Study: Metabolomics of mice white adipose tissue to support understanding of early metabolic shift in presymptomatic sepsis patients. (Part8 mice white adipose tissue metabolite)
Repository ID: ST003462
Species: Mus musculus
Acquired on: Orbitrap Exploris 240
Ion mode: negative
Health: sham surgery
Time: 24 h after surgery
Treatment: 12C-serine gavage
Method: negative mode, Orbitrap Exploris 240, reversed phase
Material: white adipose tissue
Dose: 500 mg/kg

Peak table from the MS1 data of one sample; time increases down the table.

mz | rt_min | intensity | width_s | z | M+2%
541.824 | 9.49 | 4.5e4 | 51 | - | -
263.866 | 9.49 | 4.1e4 | 18 | - | -
288.936 | 9.50 | 4.2e4 | 10 | - | -
174.952 | 9.50 | 3.4e4 | 7 | - | -
248.922 | 9.50 | 3.1e4 | 13 | - | -
186.114 | 9.50 | 3.0e4 | 5 | - | -
215.862 | 9.50 | 3.0e4 | 8 | - | -
227.887 | 9.50 | 2.7e4 | 7 | - | -
241.914 | 9.51 | 5.8e4 | 27 | - | -
285.853 | 9.51 | 3.7e4 | 11 | - | -
172.894 | 9.52 | 5.4e4 | 68 | - | -
175.962 | 9.52 | 5.2e4 | 9 | - | -
530.792 | 9.52 | 4.0e4 | 22 | - | -
594.838 | 9.52 | 3.2e4 | 8 | - | -
264.889 | 9.52 | 2.7e4 | 6 | - | -
306.860 | 9.53 | 3.4e4 | 9 | - | -
320.834 | 9.53 | 3.0e4 | 5 | - | -
679.704 | 9.53 | 3.0e4 | 6 | - | -
617.359 | 9.55 | 1.0e5 | 5 | - | -
121.905 | 9.55 | 5.5e4 | 37 | - | -
417.850 | 9.55 | 3.7e4 | 8 | - | -
173.876 | 9.55 | 3.3e4 | 11 | - | -
265.877 | 9.55 | 2.7e4 | 5 | - | -
309.174 | 9.55 | 2.6e4 | 11 | - | -
182.902 | 9.56 | 3.6e4 | 6 | - | -
538.826 | 9.56 | 3.5e4 | 18 | - | -
102.934 | 9.57 | 8.8e4 | 6 | - | -
216.870 | 9.57 | 3.9e4 | 16 | - | -
223.951 | 9.57 | 3.8e4 | 35 | - | -
477.778 | 9.57 | 3.2e4 | 6 | - | -
104.929 | 9.58 | 3.3e4 | 5 | - | -
240.855 | 9.58 | 2.8e4 | 9 | - | -
219.950 | 9.59 | 1.0e5 | 7 | - | -
535.807 | 9.59 | 3.6e4 | 16 | - | -
778.712 | 9.59 | 3.0e4 | 12 | - | -
661.384 | 9.60 | 7.9e4 | 3 | - | -
474.192 | 9.60 | 3.5e4 | 24 | - | -
756.741 | 9.60 | 3.5e4 | 30 | - | -
488.780 | 9.60 | 3.3e4 | 7 | - | -
187.097 | 9.60 | 3.3e4 | 6 | - | -
466.796 | 9.60 | 3.1e4 | 9 | - | -
192.890 | 9.60 | 2.8e4 | 7 | - | -
127.942 | 9.61 | 4.2e4 | 7 | - | -
790.695 | 9.61 | 3.1e4 | 7 | - | -
202.929 | 9.61 | 2.8e4 | 11 | - | -
705.411 | 9.62 | 6.5e4 | 3 | - | -
198.932 | 9.62 | 5.3e4 | 148 | - | -
87.925 | 9.62 | 4.8e4 | 119 | - | -
218.952 | 9.62 | 4.2e4 | 35 | - | -
266.896 | 9.62 | 4.0e4 | 60 | - | -
132.923 | 9.62 | 4.0e4 | 8 | - | -
158.893 | 9.62 | 3.4e4 | 6 | - | -
557.870 | 9.62 | 3.4e4 | 5 | - | -
538.801 | 9.62 | 3.3e4 | 10 | - | -
468.816 | 9.62 | 2.9e4 | 8 | - | -
174.865 | 9.62 | 2.8e4 | 5 | - | -
223.901 | 9.63 | 1.1e5 | 18 | - | -
290.890 | 9.63 | 2.8e4 | 9 | - | -
222.950 | 9.64 | 9.4e4 | 35 | - | -
344.864 | 9.64 | 3.3e4 | 10 | - | -
556.720 | 9.66 | 4.5e4 | 49 | - | -
463.890 | 9.66 | 4.2e4 | 14 | - | -
164.895 | 9.66 | 4.2e4 | 7 | - | -
539.825 | 9.66 | 4.0e4 | 24 | - | -
507.876 | 9.66 | 3.4e4 | 13 | - | -
176.949 | 9.66 | 3.3e4 | 18 | - | -
186.888 | 9.66 | 2.9e4 | 12 | - | -
219.951 | 9.67 | 1.1e5 | 6 | - | -
519.778 | 9.67 | 3.2e4 | 15 | - | -
347.841 | 9.67 | 3.1e4 | 9 | - | -
124.891 | 9.67 | 2.8e4 | 7 | - | -
480.811 | 9.68 | 6.1e4 | 20 | - | -
407.879 | 9.68 | 4.0e4 | 22 | - | -
678.797 | 9.68 | 3.4e4 | 10 | - | -
126.905 | 9.68 | 3.1e4 | 5 | - | -
464.803 | 9.69 | 4.9e4 | 92 | - | -
426.829 | 9.69 | 4.1e4 | 7 | - | -
302.874 | 9.69 | 3.8e4 | 33 | - | -
436.060 | 9.69 | 3.4e4 | 3 | - | -
146.884 | 9.69 | 3.4e4 | 18 | - | -
446.088 | 9.70 | 7.4e4 | 3 | - | -
325.907 | 9.70 | 4.3e4 | 58 | - | -
193.997 | 9.70 | 3.3e4 | 7 | - | -
257.920 | 9.71 | 4.7e4 | 23 | - | -
452.923 | 9.71 | 4.0e4 | 21 | - | -
343.893 | 9.71 | 3.2e4 | 33 | - | -
192.890 | 9.71 | 3.1e4 | 7 | - | -
437.814 | 9.71 | 2.8e4 | 7 | - | -
175.961 | 9.72 | 5.7e4 | 5 | - | -
380.922 | 9.72 | 3.5e4 | 49 | - | -
515.823 | 9.72 | 3.5e4 | 10 | - | -
271.874 | 9.72 | 3.0e4 | 16 | - | -
518.832 | 9.72 | 2.9e4 | 14 | - | -
462.878 | 9.73 | 9.1e4 | 72 | - | -
121.923 | 9.73 | 3.9e4 | 24 | - | -
189.889 | 9.73 | 3.6e4 | 15 | - | -
394.818 | 9.73 | 3.4e4 | 26 | - | -
766.695 | 9.73 | 3.3e4 | 20 | - | -
204.974 | 9.73 | 3.0e4 | 16 | - | -
219.950 | 9.74 | 9.6e4 | 24 | - | -
